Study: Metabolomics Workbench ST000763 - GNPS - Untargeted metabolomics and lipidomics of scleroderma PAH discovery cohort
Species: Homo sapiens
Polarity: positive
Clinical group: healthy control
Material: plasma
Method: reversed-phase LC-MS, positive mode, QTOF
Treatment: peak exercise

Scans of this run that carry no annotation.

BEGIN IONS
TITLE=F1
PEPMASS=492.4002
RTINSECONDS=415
102.129 100
492.403 50
363.168 16
475.307 15
475.285 13
307.111 9
419.227 6
149.025 6
251.051 5
419.242 5
60.083 3
391.275 2
END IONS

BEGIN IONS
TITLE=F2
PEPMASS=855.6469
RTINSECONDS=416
797.624 100
768.553 54
627.535 43
184.073 14
796.608 4
END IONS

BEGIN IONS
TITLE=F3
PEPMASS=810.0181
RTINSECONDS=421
184.073 100
784.580 63
785.581 44
750.523 17
651.536 13
775.522 10
652.542 9
722.550 9
776.536 8
781.613 8
725.516 8
759.615 8
783.628 6
760.654 6
626.524 6
806.602 6
185.077 5
787.595 5
782.595 5
598.565 5
601.508 5
761.664 4
762.618 4
723.545 4
759.656 4
782.634 4
781.645 3
146.982 3
726.525 3
800.607 3
764.605 3
125.001 2
627.508 2
764.631 2
724.561 2
END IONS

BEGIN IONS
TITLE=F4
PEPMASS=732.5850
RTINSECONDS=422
732.584 100
591.532 39
184.073 14
END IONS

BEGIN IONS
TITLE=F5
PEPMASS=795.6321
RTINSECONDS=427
654.553 100
184.073 72
736.531 13
185.076 10
653.545 6
END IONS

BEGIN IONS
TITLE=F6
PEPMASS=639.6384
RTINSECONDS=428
639.638 100
88.114 37
534.522 17
552.525 5
264.268 4
622.320 3
622.292 2
516.514 1
510.179 1
END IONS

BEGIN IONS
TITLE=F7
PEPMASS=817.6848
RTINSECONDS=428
817.681 100
184.074 24
759.632 20
465.345 5
799.671 3
788.617 1
800.660 1
810.581 1
END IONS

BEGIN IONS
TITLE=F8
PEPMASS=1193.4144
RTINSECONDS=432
1193.409 100
810.598 56
788.623 39
785.652 24
789.619 16
786.654 14
184.074 11
807.629 10
811.676 9
811.634 8
624.508 8
788.588 8
808.638 7
809.644 7
808.623 6
623.504 6
811.593 6
833.664 5
812.606 4
748.564 3
259.168 3
810.646 3
807.611 3
787.665 3
627.544 2
833.628 2
752.529 2
790.592 2
810.633 2
787.638 1
END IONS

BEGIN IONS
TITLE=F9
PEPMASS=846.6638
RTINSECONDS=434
788.616 100
184.073 22
END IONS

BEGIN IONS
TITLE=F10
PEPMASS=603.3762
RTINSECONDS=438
88.112 100
585.528 33
89.112 14
279.110 10
585.590 9
89.124 8
END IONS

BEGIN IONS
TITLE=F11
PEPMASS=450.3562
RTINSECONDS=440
59.063 100
391.292 20
60.065 14
420.310 9
102.129 5
60.083 5
433.249 4
149.026 4
433.395 3
261.165 3
END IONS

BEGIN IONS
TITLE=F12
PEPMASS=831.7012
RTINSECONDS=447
773.637 100
184.074 33
772.622 4
771.603 2
END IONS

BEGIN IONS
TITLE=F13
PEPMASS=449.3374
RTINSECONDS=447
449.339 100
59.064 74
419.312 24
419.811 6
410.308 5
162.948 3
262.250 2
410.811 2
END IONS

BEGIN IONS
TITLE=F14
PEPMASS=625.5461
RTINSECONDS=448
625.538 100
607.576 6
59.065 5
328.252 4
565.488 3
436.340 3
435.342 1
88.113 1
224.242 1
436.366 1
END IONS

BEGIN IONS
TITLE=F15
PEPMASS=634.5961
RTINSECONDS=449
313.274 100
617.513 31
599.503 19
361.273 16
287.238 13
269.227 6
339.288 5
337.273 4
203.179 4
239.149 2
END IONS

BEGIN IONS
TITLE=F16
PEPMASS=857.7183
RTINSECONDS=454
799.665 100
857.710 50
184.072 16
END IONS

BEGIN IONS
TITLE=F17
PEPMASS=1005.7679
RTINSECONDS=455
1005.776 100
615.489 75
413.276 13
874.678 10
945.607 9
811.625 8
413.261 7
970.725 7
646.609 5
810.636 4
184.067 2
END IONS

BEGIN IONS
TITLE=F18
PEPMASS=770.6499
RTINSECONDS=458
752.638 100
770.646 83
590.585 42
572.577 11
236.236 10
250.253 10
608.596 6
184.073 3
574.593 2
END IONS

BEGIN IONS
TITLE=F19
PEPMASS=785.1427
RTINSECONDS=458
184.073 100
643.590 18
604.611 10
644.586 8
185.081 4
125.004 3
END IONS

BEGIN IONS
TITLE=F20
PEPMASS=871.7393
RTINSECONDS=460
813.681 100
871.737 20
184.073 14
END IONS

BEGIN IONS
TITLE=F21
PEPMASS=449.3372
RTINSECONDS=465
449.337 100
59.064 58
419.328 8
366.191 2
END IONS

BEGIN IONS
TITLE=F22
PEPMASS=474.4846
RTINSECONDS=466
474.489 100
107.072 47
457.464 32
275.253 23
89.060 11
414.331 11
289.283 8
414.829 7
289.268 5
457.232 4
414.277 4
391.236 2
85.105 2
END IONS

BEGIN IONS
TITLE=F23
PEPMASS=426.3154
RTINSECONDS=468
426.319 100
417.313 20
162.947 10
262.249 9
88.114 5
222.022 4
376.393 2
102.128 2
325.267 1
391.355 1
217.144 1
308.211 1
339.234 1
184.080 1
180.958 1
240.155 1
295.204 1
155.079 1
272.234 1
55.057 1
86.099 1
102.136 1
240.032 1
104.103 1
184.069 1
387.772 1
118.925 1
82.066 1
END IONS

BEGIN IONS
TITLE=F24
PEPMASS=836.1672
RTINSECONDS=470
776.590 100
652.597 76
777.594 67
653.601 32
836.157 29
184.072 6
823.672 4
823.648 3
764.586 2
612.602 2
END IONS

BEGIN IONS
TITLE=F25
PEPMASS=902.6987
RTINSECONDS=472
902.696 100
801.682 12
184.073 11
844.674 3
823.663 1
802.685 1
815.699 1
END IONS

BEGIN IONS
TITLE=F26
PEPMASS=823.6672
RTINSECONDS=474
823.661 100
764.589 20
640.597 10
821.023 1
END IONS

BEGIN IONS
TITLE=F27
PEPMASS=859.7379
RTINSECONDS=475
801.682 100
859.732 23
184.074 15
END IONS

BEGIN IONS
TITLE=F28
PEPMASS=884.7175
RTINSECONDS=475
824.665 100
826.664 17
765.599 9
823.665 4
641.602 3
767.658 2
END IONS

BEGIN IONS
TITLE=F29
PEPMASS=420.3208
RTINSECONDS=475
420.320 100
411.315 27
325.039 16
162.948 10
313.009 7
264.267 6
222.022 5
149.026 4
403.164 3
385.332 3
343.060 3
294.994 2
250.252 2
226.901 2
403.221 2
355.106 2
88.113 2
71.089 2
411.807 1
403.319 1
150.018 1
312.995 1
297.000 1
192.073 1
184.075 1
136.933 1
222.034 1
385.132 1
385.240 1
367.343 1
256.948 1
END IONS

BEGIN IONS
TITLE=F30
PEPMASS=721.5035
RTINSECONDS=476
721.505 100
580.539 11
59.063 4
577.513 3
580.575 1
579.535 1
703.719 1
339.287 1
314.144 1
606.538 1
451.216 1
END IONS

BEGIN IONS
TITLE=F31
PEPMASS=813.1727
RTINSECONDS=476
184.073 100
802.685 59
801.684 55
813.171 30
764.587 15
765.587 10
640.598 5
641.591 5
794.679 4
795.659 3
628.528 3
803.659 2
795.685 2
618.523 2
END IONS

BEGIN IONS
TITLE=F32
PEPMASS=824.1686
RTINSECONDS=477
764.588 100
765.590 83
640.595 68
641.599 33
824.164 23
683.596 4
END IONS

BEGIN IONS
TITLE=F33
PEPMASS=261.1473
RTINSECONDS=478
98.976 100
201.098 46
99.983 40
160.004 32
140.006 28
201.065 25
160.037 23
159.035 19
244.109 15
219.084 14
141.012 12
159.004 12
158.989 6
54.985 5
200.060 3
103.131 2
END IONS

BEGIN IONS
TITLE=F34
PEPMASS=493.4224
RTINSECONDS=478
102.128 100
103.132 27
103.088 4
420.245 3
60.084 3
476.296 2
END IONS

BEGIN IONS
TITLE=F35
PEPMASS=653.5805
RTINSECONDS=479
653.575 100
59.063 36
576.576 14
355.282 10
577.575 9
618.562 8
643.539 6
436.348 5
594.573 5
643.509 5
356.286 5
338.276 4
464.383 4
635.612 4
520.444 3
236.240 3
356.324 2
595.598 2
355.333 2
339.302 2
337.277 2
102.128 2
617.591 2
237.244 2
380.285 1
435.340 1
88.113 1
60.080 1
435.366 1
356.313 1
355.312 1
END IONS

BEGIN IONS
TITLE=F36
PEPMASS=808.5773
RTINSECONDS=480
808.577 100
752.558 61
667.602 29
361.273 25
749.511 19
392.292 19
184.074 17
625.523 10
611.537 10
417.335 9
446.338 5
363.294 5
773.625 3
749.630 3
88.112 3
203.179 3
734.555 3
644.527 3
484.279 3
END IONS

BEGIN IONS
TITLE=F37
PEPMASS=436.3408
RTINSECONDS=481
436.340 100
391.286 58
149.024 47
419.306 7
167.034 5
279.153 4
261.150 4
113.131 4
88.116 3
279.168 2
71.086 2
264.143 2
88.109 2
102.130 1
293.168 1
END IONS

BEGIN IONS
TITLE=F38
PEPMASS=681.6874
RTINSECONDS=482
664.456 100
608.386 25
59.063 22
552.312 12
495.264 9
88.113 8
496.271 8
551.326 8
60.086 7
552.333 6
607.380 5
604.602 4
594.595 4
60.064 4
440.208 3
603.543 3
END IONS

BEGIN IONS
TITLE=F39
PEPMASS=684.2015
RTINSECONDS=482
684.202 100
429.088 22
341.019 16
355.070 10
221.084 4
281.051 2
207.033 2
267.000 2
147.066 2
400.985 1
295.102 1
475.003 1
667.176 1
415.046 1
489.048 1
END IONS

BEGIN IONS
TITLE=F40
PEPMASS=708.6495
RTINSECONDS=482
88.114 100
603.587 17
621.593 14
89.116 5
607.396 5
88.078 2
663.454 2
262.260 2
END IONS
